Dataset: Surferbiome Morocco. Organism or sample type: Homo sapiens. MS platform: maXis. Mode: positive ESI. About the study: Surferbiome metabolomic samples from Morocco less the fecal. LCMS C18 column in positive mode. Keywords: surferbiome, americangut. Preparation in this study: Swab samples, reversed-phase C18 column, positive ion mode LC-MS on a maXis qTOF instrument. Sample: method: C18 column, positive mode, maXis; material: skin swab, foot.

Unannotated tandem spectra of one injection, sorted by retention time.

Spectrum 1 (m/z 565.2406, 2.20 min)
365.137 (rel. 16.8), 338.109 (rel. 22.9), 337.106 (rel. 39.7), 299.041 (rel. 12.1), 284.147 (rel. 11.8), 283.045 (rel. 10.3), 253.130 (rel. 10.6), 252.128 (rel. 39.8), 251.153 (rel. 10.8), 251.126 (rel. 100.0), 249.131 (rel. 11.0), 200.068 (rel. 12.6), 197.842 (rel. 11.3), 120.892 (rel. 10.6)

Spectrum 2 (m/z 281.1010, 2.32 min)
281.102 (rel. 73.6), 277.072 (rel. 54.2), 268.071 (rel. 86.8), 265.142 (rel. 100.0), 263.086 (rel. 77.8), 259.060 (rel. 99.3), 259.020 (rel. 73.6), 232.063 (rel. 51.4), 223.050 (rel. 81.3), 219.080 (rel. 50.7), 185.016 (rel. 68.1), 183.101 (rel. 91.7), 120.995 (rel. 55.6), 101.055 (rel. 50.7)

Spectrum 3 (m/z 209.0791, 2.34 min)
209.077 (rel. 100.0), 199.077 (rel. 13.9), 190.019 (rel. 12.1), 175.110 (rel. 12.6), 173.127 (rel. 13.3), 155.002 (rel. 12.1), 153.090 (rel. 23.6), 149.096 (rel. 13.2), 149.061 (rel. 56.3), 147.099 (rel. 14.8), 146.085 (rel. 13.5), 105.033 (rel. 21.9), 99.042 (rel. 20.8), 97.856 (rel. 12.8)

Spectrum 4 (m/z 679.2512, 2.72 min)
542.172 (rel. 5.1), 470.124 (rel. 5.2), 445.235 (rel. 5.6), 367.181 (rel. 11.5), 366.140 (rel. 24.1), 365.191 (rel. 8.0), 365.136 (rel. 100.0), 365.007 (rel. 6.5), 363.177 (rel. 9.7), 339.112 (rel. 5.2), 338.108 (rel. 18.0), 337.141 (rel. 6.6), 337.106 (rel. 49.0), 325.138 (rel. 5.3)

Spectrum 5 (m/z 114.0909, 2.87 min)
114.091 (rel. 100.0), 97.059 (rel. 8.9)

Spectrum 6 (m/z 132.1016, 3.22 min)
132.100 (rel. 100.0), 126.137 (rel. 11.7), 86.991 (rel. 4.5), 86.096 (rel. 66.5)

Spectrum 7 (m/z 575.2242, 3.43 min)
367.209 (rel. 15.5), 366.138 (rel. 42.5), 365.197 (rel. 26.0), 365.137 (rel. 100.0), 363.174 (rel. 14.7), 349.159 (rel. 7.1), 337.106 (rel. 22.6), 251.125 (rel. 11.8), 233.079 (rel. 16.9), 168.110 (rel. 6.3), 157.152 (rel. 6.7), 151.042 (rel. 7.7), 149.055 (rel. 8.9), 148.093 (rel. 6.0)

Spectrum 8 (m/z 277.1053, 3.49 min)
277.106 (rel. 100.0), 259.156 (rel. 1.5), 241.138 (rel. 1.6), 236.127 (rel. 1.2), 232.173 (rel. 1.9), 211.074 (rel. 1.4), 207.060 (rel. 1.3), 184.073 (rel. 1.4), 160.993 (rel. 2.0), 147.115 (rel. 1.3), 133.893 (rel. 1.2), 129.119 (rel. 1.2), 126.101 (rel. 1.6), 124.082 (rel. 1.3)

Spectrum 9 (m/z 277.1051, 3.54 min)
277.106 (rel. 100.0), 272.953 (rel. 6.1), 267.129 (rel. 6.3), 243.118 (rel. 5.9), 235.135 (rel. 6.5), 207.065 (rel. 6.4), 204.081 (rel. 6.4), 191.085 (rel. 16.5), 189.110 (rel. 6.0), 175.033 (rel. 8.0), 142.981 (rel. 7.0), 132.054 (rel. 6.0), 113.090 (rel. 6.6), 107.049 (rel. 6.3)

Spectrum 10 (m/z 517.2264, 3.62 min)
517.223 (rel. 100.0), 515.270 (rel. 17.0), 447.247 (rel. 16.4), 402.262 (rel. 16.2), 337.104 (rel. 23.2), 307.154 (rel. 21.6), 307.097 (rel. 15.0), 305.135 (rel. 22.2), 283.116 (rel. 22.8), 282.106 (rel. 15.4), 233.076 (rel. 23.8), 189.105 (rel. 15.6), 133.085 (rel. 47.3), 95.089 (rel. 19.2)

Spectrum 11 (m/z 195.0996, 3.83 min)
195.096 (rel. 100.0), 179.102 (rel. 22.5), 178.084 (rel. 28.3), 163.033 (rel. 25.8), 162.138 (rel. 22.9), 151.111 (rel. 28.3), 135.089 (rel. 28.3), 135.068 (rel. 22.1), 133.101 (rel. 29.1), 121.096 (rel. 22.1), 119.050 (rel. 31.6), 113.059 (rel. 23.4), 109.063 (rel. 28.7), 87.927 (rel. 23.4)

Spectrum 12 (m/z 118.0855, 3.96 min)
118.086 (rel. 100.0), 97.024 (rel. 19.3), 75.041 (rel. 17.6)

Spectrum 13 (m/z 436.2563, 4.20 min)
434.242 (rel. 9.3), 403.215 (rel. 9.5), 402.222 (rel. 18.3), 401.219 (rel. 100.0), 307.118 (rel. 8.9), 245.139 (rel. 25.2), 231.125 (rel. 33.8), 227.128 (rel. 57.0), 214.116 (rel. 12.2), 213.114 (rel. 50.0), 189.113 (rel. 9.7), 172.106 (rel. 8.5), 171.101 (rel. 31.6), 157.085 (rel. 10.4)

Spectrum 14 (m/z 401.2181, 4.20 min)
401.218 (rel. 100.0), 399.310 (rel. 20.0), 399.201 (rel. 14.9), 391.184 (rel. 15.1), 296.102 (rel. 16.2), 266.123 (rel. 16.4), 249.191 (rel. 14.7), 244.096 (rel. 18.3), 243.132 (rel. 14.5), 189.112 (rel. 14.9), 138.863 (rel. 15.7), 127.077 (rel. 16.2), 125.099 (rel. 15.3), 81.899 (rel. 15.5)

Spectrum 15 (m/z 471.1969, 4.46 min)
471.198 (rel. 14.8), 469.268 (rel. 13.3), 469.233 (rel. 12.3), 435.267 (rel. 13.9), 262.109 (rel. 16.5), 261.157 (rel. 16.8), 261.111 (rel. 100.0), 245.072 (rel. 11.2), 233.119 (rel. 12.2), 233.081 (rel. 26.8), 231.189 (rel. 12.0), 227.130 (rel. 13.2), 181.121 (rel. 12.8), 111.077 (rel. 11.7)

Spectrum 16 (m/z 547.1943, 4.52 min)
545.270 (rel. 5.9), 544.354 (rel. 7.0), 491.265 (rel. 4.7), 442.190 (rel. 4.5), 338.107 (rel. 18.8), 337.105 (rel. 100.0), 261.109 (rel. 5.8), 253.204 (rel. 4.6), 245.118 (rel. 7.7), 233.079 (rel. 15.8), 186.115 (rel. 4.5), 183.136 (rel. 4.5), 111.072 (rel. 4.6), 89.058 (rel. 7.1)

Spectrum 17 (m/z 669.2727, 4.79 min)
669.274 (rel. 100.0), 667.396 (rel. 11.1), 609.257 (rel. 21.4), 549.227 (rel. 18.3), 429.187 (rel. 9.8), 369.215 (rel. 11.6), 353.228 (rel. 11.0), 337.105 (rel. 11.2), 227.145 (rel. 12.4), 211.136 (rel. 12.7), 207.062 (rel. 11.4), 193.107 (rel. 13.4), 169.130 (rel. 12.9), 169.099 (rel. 15.5)

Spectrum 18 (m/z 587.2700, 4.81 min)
585.296 (rel. 53.2), 585.254 (rel. 46.8), 584.238 (rel. 63.2), 533.340 (rel. 51.8), 527.248 (rel. 65.9), 347.184 (rel. 45.5), 338.109 (rel. 94.1), 337.103 (rel. 88.2), 287.164 (rel. 49.1), 270.139 (rel. 44.1), 245.138 (rel. 50.0), 227.143 (rel. 100.0), 167.103 (rel. 44.1), 95.046 (rel. 47.3)

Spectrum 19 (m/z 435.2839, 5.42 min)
435.286 (rel. 100.0), 433.249 (rel. 53.9), 418.280 (rel. 63.8), 417.275 (rel. 78.0), 414.168 (rel. 72.4), 407.288 (rel. 50.3), 359.151 (rel. 85.1), 355.123 (rel. 62.4), 346.132 (rel. 65.2), 323.130 (rel. 51.1), 243.143 (rel. 50.3), 201.011 (rel. 54.6), 185.099 (rel. 53.2), 151.083 (rel. 56.0)

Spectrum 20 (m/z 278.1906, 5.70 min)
278.192 (rel. 100.0), 258.124 (rel. 23.0), 233.131 (rel. 33.2), 231.198 (rel. 19.6), 218.101 (rel. 30.8), 193.100 (rel. 25.1), 179.179 (rel. 20.5), 163.111 (rel. 32.3), 155.087 (rel. 18.7), 148.122 (rel. 20.5), 121.098 (rel. 20.8), 117.068 (rel. 22.1), 105.067 (rel. 21.4), 91.061 (rel. 19.0)

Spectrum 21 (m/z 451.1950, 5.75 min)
449.255 (rel. 47.6), 446.185 (rel. 48.9), 431.256 (rel. 31.0), 428.181 (rel. 100.0), 424.173 (rel. 46.3), 423.170 (rel. 74.2), 406.163 (rel. 38.0), 405.163 (rel. 78.2), 387.148 (rel. 40.2), 386.170 (rel. 31.0), 369.141 (rel. 70.3), 222.975 (rel. 32.3), 207.108 (rel. 33.2), 164.103 (rel. 33.6)

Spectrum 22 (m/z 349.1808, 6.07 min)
349.179 (rel. 100.0), 311.277 (rel. 19.9), 282.269 (rel. 25.1), 257.084 (rel. 20.7), 207.145 (rel. 30.7), 187.065 (rel. 17.9), 161.096 (rel. 23.5), 154.929 (rel. 24.3), 153.123 (rel. 19.1), 151.098 (rel. 22.3), 137.132 (rel. 18.7), 133.081 (rel. 26.3), 129.087 (rel. 33.5), 109.094 (rel. 22.7)

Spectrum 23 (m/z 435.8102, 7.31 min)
427.799 (rel. 94.7), 427.298 (rel. 95.4), 421.349 (rel. 73.4), 329.190 (rel. 82.8), 318.197 (rel. 63.3), 239.148 (rel. 63.1), 221.137 (rel. 36.7), 188.102 (rel. 44.1), 177.112 (rel. 69.7), 166.090 (rel. 43.2), 144.079 (rel. 48.3), 133.087 (rel. 100.0), 89.059 (rel. 85.6), 85.100 (rel. 38.4)

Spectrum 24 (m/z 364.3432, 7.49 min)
348.319 (rel. 15.4), 347.317 (rel. 100.0), 151.097 (rel. 59.9), 133.085 (rel. 18.1), 107.069 (rel. 4.5), 89.058 (rel. 19.9)

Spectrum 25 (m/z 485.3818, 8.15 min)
485.382 (rel. 100.0), 483.361 (rel. 8.9), 447.389 (rel. 5.0), 444.341 (rel. 4.9), 370.729 (rel. 4.0), 362.727 (rel. 4.3), 359.761 (rel. 4.2), 315.309 (rel. 4.0), 315.245 (rel. 4.0), 254.173 (rel. 4.1), 178.124 (rel. 4.9), 167.106 (rel. 4.7), 165.164 (rel. 4.0), 164.123 (rel. 4.9)

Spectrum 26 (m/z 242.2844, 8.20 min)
242.283 (rel. 100.0), 227.198 (rel. 13.2), 207.139 (rel. 15.3), 163.113 (rel. 9.4), 149.133 (rel. 14.4), 137.836 (rel. 17.6), 115.077 (rel. 14.4), 103.093 (rel. 1.4), 95.048 (rel. 15.8), 85.099 (rel. 10.0)

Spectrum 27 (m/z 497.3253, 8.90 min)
497.325 (rel. 100.0), 495.569 (rel. 17.9), 494.655 (rel. 12.5), 494.569 (rel. 17.1), 458.652 (rel. 17.3), 428.380 (rel. 15.6), 365.144 (rel. 15.4), 292.782 (rel. 14.6), 223.132 (rel. 14.8), 193.122 (rel. 17.5), 163.076 (rel. 14.3), 149.060 (rel. 12.7), 117.067 (rel. 12.9), 89.064 (rel. 13.7)

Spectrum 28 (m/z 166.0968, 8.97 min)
166.097 (rel. 100.0), 151.093 (rel. 14.2), 150.079 (rel. 10.9), 149.079 (rel. 7.7), 147.117 (rel. 9.2), 144.062 (rel. 9.6), 139.102 (rel. 13.4), 125.132 (rel. 7.1), 125.081 (rel. 8.4), 124.088 (rel. 80.4), 123.048 (rel. 11.3), 122.084 (rel. 4.4), 107.061 (rel. 9.4), 105.906 (rel. 8.8)
